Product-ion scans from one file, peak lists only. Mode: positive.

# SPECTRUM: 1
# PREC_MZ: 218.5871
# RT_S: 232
mz | I
:--- | :---
195.0647 | 100
198.0735 | 60
200.0931 | 34
196.0680 | 13
202.0675 | 12
//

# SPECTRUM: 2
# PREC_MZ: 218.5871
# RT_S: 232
mz | I
:--- | :---
159.0063 | 100
61.0112 | 12
200.9989 | 8
133.9590 | 5
79.0215 | 5
195.9592 | 4
182.0225 | 3
//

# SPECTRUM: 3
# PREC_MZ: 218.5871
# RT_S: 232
mz | I
:--- | :---
159.0064 | 100
61.0113 | 13
200.9988 | 8
133.9588 | 6
79.0215 | 5
195.9595 | 4
182.0218 | 3
//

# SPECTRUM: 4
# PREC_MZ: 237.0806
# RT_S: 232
mz | I
:--- | :---
237.0806 | 100
195.0647 | 19
198.0735 | 11
219.0888 | 8
200.0931 | 6
233.1531 | 6
196.0680 | 2
202.0675 | 2
//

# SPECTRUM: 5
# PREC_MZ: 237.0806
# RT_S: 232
mz | I
:--- | :---
151.9585 | 100
79.0215 | 93
195.9479 | 76
213.9589 | 61
57.0704 | 50
90.9478 | 49
136.9351 | 42
61.0112 | 42
118.9247 | 40
105.9169 | 40
194.9998 | 38
176.9891 | 34
133.9480 | 30
98.9751 | 24
62.0189 | 22
55.9350 | 21
153.9378 | 20
108.9581 | 18
//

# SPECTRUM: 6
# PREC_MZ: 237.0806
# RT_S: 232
mz | I
:--- | :---
151.9587 | 100
195.9482 | 97
79.0216 | 60
213.9590 | 59
105.9169 | 45
118.9246 | 42
90.9479 | 39
61.0113 | 38
136.9355 | 34
133.9482 | 25
57.0705 | 25
108.9582 | 22
62.0190 | 22
194.9993 | 21
72.9375 | 20
198.0737 | 19
176.9890 | 18
135.9274 | 18
//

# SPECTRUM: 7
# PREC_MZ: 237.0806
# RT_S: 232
mz | I
:--- | :---
151.9586 | 100
195.9480 | 94
213.9587 | 67
79.0215 | 60
105.9167 | 46
90.9478 | 38
118.9246 | 36
61.0112 | 36
133.9483 | 27
136.9356 | 22
62.0189 | 21
72.9374 | 20
57.0704 | 20
153.9372 | 19
207.0794 | 19
55.9349 | 18
176.9885 | 17
198.0732 | 16
//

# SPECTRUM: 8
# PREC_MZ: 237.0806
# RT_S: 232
mz | I
:--- | :---
151.9588 | 100
195.9482 | 75
213.9590 | 57
90.9479 | 40
118.9247 | 40
105.9168 | 31
133.9481 | 29
136.9350 | 26
61.0113 | 25
79.0217 | 25
62.0191 | 20
108.9581 | 18
55.9350 | 15
72.9376 | 15
87.9068 | 15
153.9382 | 14
92.0275 | 14
135.9275 | 11
//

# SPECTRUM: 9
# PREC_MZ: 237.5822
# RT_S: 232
mz | I
:--- | :---
195.0647 | 100
198.0735 | 60
219.0888 | 43
200.0931 | 34
233.1531 | 31
196.0680 | 13
202.0675 | 12
//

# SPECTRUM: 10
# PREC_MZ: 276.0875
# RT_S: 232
mz | I
:--- | :---
237.0806 | 100
276.0875 | 23
237.1480 | 19
195.0647 | 19
198.0735 | 11
219.0888 | 8
200.0931 | 6
238.0786 | 6
233.1531 | 6
257.1739 | 5
241.0735 | 5
245.0670 | 4
253.1795 | 4
//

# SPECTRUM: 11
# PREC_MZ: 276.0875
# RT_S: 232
mz | I
:--- | :---
215.9543 | 100
198.0732 | 83
79.0215 | 80
207.0787 | 76
151.9587 | 63
57.0705 | 49
197.9438 | 48
194.9992 | 35
195.9484 | 31
105.9169 | 31
176.9888 | 29
90.9479 | 24
98.9754 | 22
118.9246 | 20
136.9349 | 19
133.9477 | 17
//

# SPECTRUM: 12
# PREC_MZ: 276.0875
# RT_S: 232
mz | I
:--- | :---
215.9542 | 100
151.9584 | 58
79.0215 | 56
198.0732 | 43
207.0791 | 39
197.9434 | 32
92.0278 | 29
57.0705 | 29
195.9487 | 29
105.9170 | 23
176.9888 | 23
90.9477 | 20
194.9992 | 17
213.9591 | 16
61.0112 | 16
118.9246 | 14
//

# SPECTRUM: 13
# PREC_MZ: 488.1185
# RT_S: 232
mz | I
:--- | :---
237.0806 | 100
488.1185 | 27
276.0875 | 23
237.1480 | 19
195.0647 | 19
397.1017 | 17
404.2633 | 12
441.1454 | 12
198.0735 | 11
301.1618 | 11
410.1043 | 10
398.0854 | 9
219.0888 | 8
383.1233 | 7
200.0931 | 6
238.0786 | 6
233.1531 | 6
257.1739 | 5
//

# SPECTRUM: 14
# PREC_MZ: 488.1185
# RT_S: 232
mz | I
:--- | :---
185.9638 | 100
191.9528 | 89
293.9854 | 53
204.9613 | 39
209.9643 | 36
//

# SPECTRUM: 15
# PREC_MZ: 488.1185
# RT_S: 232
mz | I
:--- | :---
185.9637 | 100
191.9530 | 51
293.9840 | 44
209.9637 | 38
92.0278 | 33
//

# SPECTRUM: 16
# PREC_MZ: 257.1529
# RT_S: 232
mz | I
:--- | :---
257.1529 | 100
255.1566 | 12
//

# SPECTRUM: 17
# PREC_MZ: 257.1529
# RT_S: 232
mz | I
:--- | :---
196.9563 | 100
150.9510 | 72
134.9560 | 69
152.9666 | 56
178.9458 | 52
168.9615 | 37
145.0647 | 31
79.0216 | 9
61.0113 | 8
219.9721 | 7
90.9477 | 4
72.9376 | 4
239.1431 | 4
89.9401 | 3
175.9823 | 3
//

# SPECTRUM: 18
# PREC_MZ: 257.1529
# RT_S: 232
mz | I
:--- | :---
196.9559 | 100
150.9507 | 61
178.9455 | 57
134.9557 | 53
152.9664 | 46
168.9611 | 30
145.0644 | 27
219.9715 | 7
61.0112 | 6
79.0216 | 5
90.9477 | 4
175.9827 | 3
239.1429 | 3
//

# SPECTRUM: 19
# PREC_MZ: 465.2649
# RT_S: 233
mz | I
:--- | :---
329.2224 | 100
343.2015 | 49
465.2652 | 45
233.1362 | 30
436.2383 | 23
330.2258 | 21
344.2047 | 9
437.2423 | 7
229.1414 | 5
//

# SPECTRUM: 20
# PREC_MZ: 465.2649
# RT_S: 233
mz | I
:--- | :---
465.2655 | 100
92.0261 | 81
313.0340 | 69
201.1030 | 57
//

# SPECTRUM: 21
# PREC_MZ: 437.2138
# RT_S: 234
mz | I
:--- | :---
432.2587 | 100
437.2138 | 83
433.2613 | 24
//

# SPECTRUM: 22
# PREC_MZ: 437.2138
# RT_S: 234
mz | I
:--- | :---
437.2145 | 100
//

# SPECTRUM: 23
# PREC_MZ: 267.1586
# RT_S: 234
mz | I
:--- | :---
267.1586 | 100
//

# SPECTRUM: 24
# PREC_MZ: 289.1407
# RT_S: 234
mz | I
:--- | :---
289.1403 | 100
92.0270 | 22
//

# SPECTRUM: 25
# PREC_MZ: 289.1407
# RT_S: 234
mz | I
:--- | :---
289.1406 | 100
92.0271 | 37
//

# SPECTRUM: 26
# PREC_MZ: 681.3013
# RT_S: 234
mz | I
:--- | :---
292.1254 | 100
465.2652 | 24
681.3018 | 22
466.2680 | 9
293.1287 | 8
//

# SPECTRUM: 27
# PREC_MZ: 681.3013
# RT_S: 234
mz | I
:--- | :---
681.2980 | 100
108.0807 | 52
//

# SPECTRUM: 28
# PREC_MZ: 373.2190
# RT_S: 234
mz | I
:--- | :---
373.2188 | 100
225.8858 | 18
//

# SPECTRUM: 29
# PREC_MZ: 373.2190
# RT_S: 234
mz | I
:--- | :---
373.2181 | 100
313.8831 | 23
//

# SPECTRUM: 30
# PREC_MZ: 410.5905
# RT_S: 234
mz | I
:--- | :---
398.0635 | 100
309.0950 | 43
399.0641 | 38
400.0635 | 15
//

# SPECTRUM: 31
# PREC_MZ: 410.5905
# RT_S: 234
mz | I
:--- | :---
287.0540 | 100
147.0437 | 77
390.0765 | 46
361.0227 | 21
//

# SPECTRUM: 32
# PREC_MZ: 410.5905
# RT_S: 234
mz | I
:--- | :---
287.0539 | 100
147.0438 | 63
92.0251 | 34
390.0768 | 29
361.0227 | 22
//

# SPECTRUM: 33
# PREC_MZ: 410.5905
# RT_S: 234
mz | I
:--- | :---
147.0437 | 100
287.0541 | 94
//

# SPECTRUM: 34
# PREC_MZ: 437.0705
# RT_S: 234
mz | I
:--- | :---
429.0841 | 100
437.0706 | 25
430.0859 | 18
398.0635 | 11
309.0950 | 5
399.0641 | 4
431.0808 | 3
//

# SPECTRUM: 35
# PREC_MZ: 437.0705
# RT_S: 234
mz | I
:--- | :---
147.0437 | 100
287.0542 | 55
358.9829 | 12
418.9863 | 11
79.0215 | 11
288.0591 | 10
119.0490 | 8
376.9930 | 7
92.0275 | 6
148.0469 | 6
260.9845 | 5
//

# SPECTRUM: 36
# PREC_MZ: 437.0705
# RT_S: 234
mz | I
:--- | :---
147.0437 | 100
287.0540 | 55
418.9876 | 16
358.9847 | 15
119.0488 | 13
376.9949 | 11
148.0473 | 7
79.0213 | 7
288.0571 | 7
//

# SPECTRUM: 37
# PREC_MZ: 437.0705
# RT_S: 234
mz | I
:--- | :---
147.0439 | 100
92.0269 | 99
287.0538 | 58
//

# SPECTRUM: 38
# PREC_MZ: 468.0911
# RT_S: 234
mz | I
:--- | :---
287.0540 | 100
147.0437 | 66
390.0769 | 59
361.0215 | 21
288.0573 | 12
399.0831 | 10
379.0316 | 7
257.0331 | 7
239.0217 | 6
148.0469 | 5
119.0490 | 4
281.0323 | 4
277.0385 | 4
429.0833 | 4
92.0304 | 4
237.0276 | 3
83.0492 | 3
219.0172 | 3
//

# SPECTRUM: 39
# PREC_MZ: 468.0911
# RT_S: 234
mz | I
:--- | :---
287.0539 | 100
147.0437 | 76
390.0766 | 66
361.0211 | 25
399.0823 | 12
288.0573 | 12
239.0220 | 12
257.0317 | 8
379.0310 | 7
411.0923 | 6
281.0317 | 6
287.0223 | 6
92.0284 | 6
219.0166 | 5
//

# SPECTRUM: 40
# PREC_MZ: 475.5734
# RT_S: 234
mz | I
:--- | :---
147.0436 | 100
119.0489 | 14
79.0215 | 11
92.0254 | 11
//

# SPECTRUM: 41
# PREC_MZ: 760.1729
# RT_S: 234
mz | I
:--- | :---
429.0841 | 100
468.0912 | 67
760.1732 | 27
475.5735 | 26
437.0706 | 25
758.2268 | 19
430.0859 | 18
469.0924 | 14
398.0635 | 11
438.0713 | 7
476.5744 | 6
309.0950 | 5
399.0636 | 4
741.3375 | 4
455.1532 | 4
431.0808 | 3
741.3101 | 3
//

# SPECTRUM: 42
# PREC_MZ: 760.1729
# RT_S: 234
mz | I
:--- | :---
147.0438 | 100
119.0490 | 11
148.0469 | 10
361.0214 | 9
239.0217 | 8
257.0322 | 6
291.0859 | 5
//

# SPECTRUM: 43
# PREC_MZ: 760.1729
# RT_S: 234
mz | I
:--- | :---
147.0437 | 100
119.0487 | 9
239.0216 | 9
148.0473 | 8
257.0320 | 8
361.0212 | 6
//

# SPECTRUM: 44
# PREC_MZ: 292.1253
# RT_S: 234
mz | I
:--- | :---
292.1254 | 100
//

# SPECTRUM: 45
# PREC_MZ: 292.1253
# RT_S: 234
mz | I
:--- | :---
139.0389 | 100
208.1043 | 54
292.1250 | 25
101.0034 | 8
212.1068 | 7
92.0278 | 6
140.0421 | 5
79.0215 | 5
132.0803 | 5
//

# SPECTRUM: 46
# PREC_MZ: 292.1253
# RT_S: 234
mz | I
:--- | :---
139.0388 | 100
208.1042 | 49
292.1249 | 22
101.0030 | 8
79.0215 | 6
//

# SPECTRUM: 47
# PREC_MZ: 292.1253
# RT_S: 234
mz | I
:--- | :---
139.0387 | 100
208.1043 | 59
292.1242 | 26
92.0284 | 19
101.0031 | 17
//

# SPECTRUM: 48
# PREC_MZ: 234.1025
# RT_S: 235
mz | I
:--- | :---
234.1025 | 100
171.1740 | 17
//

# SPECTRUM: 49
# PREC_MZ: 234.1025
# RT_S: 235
mz | I
:--- | :---
177.0067 | 100
79.0215 | 100
158.9961 | 93
165.0219 | 90
128.0226 | 84
174.0266 | 75
163.0382 | 72
98.9754 | 69
195.0959 | 64
92.0259 | 57
83.0857 | 56
158.0245 | 51
97.1014 | 51
//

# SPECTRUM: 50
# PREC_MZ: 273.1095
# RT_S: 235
mz | I
:--- | :---
194.9898 | 100
79.0216 | 50
213.0000 | 50
185.0056 | 39
158.0247 | 27
158.9962 | 26
177.0070 | 26
195.9486 | 24
166.9952 | 22
195.0962 | 18
204.1007 | 18
92.0266 | 17
128.0227 | 17
234.1028 | 16
//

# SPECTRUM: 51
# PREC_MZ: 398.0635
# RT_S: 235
mz | I
:--- | :---
398.0635 | 100
309.0950 | 43
//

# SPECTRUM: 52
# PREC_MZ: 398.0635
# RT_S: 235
mz | I
:--- | :---
147.0441 | 100
287.0544 | 62
//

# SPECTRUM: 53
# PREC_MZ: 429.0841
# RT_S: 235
mz | I
:--- | :---
287.0543 | 100
147.0437 | 92
390.0775 | 76
92.0272 | 31
361.0228 | 25
//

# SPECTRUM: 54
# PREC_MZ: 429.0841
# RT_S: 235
mz | I
:--- | :---
287.0542 | 100
147.0444 | 96
92.0279 | 79
390.0792 | 60
//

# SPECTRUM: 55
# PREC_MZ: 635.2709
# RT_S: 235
mz | I
:--- | :---
635.2709 | 100
415.2317 | 58
//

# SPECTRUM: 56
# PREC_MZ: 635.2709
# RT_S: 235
mz | I
:--- | :---
92.0298 | 100
235.1080 | 54
//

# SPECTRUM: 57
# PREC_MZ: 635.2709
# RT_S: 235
mz | I
:--- | :---
635.2709 | 100
//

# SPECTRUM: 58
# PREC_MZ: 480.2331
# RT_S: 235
mz | I
:--- | :---
321.6714 | 100
480.2334 | 41
//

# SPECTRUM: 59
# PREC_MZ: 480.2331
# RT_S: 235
mz | I
:--- | :---
480.2330 | 100
137.0707 | 33
316.1504 | 32
//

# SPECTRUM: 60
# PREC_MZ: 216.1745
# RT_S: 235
mz | I
:--- | :---
216.1745 | 100
//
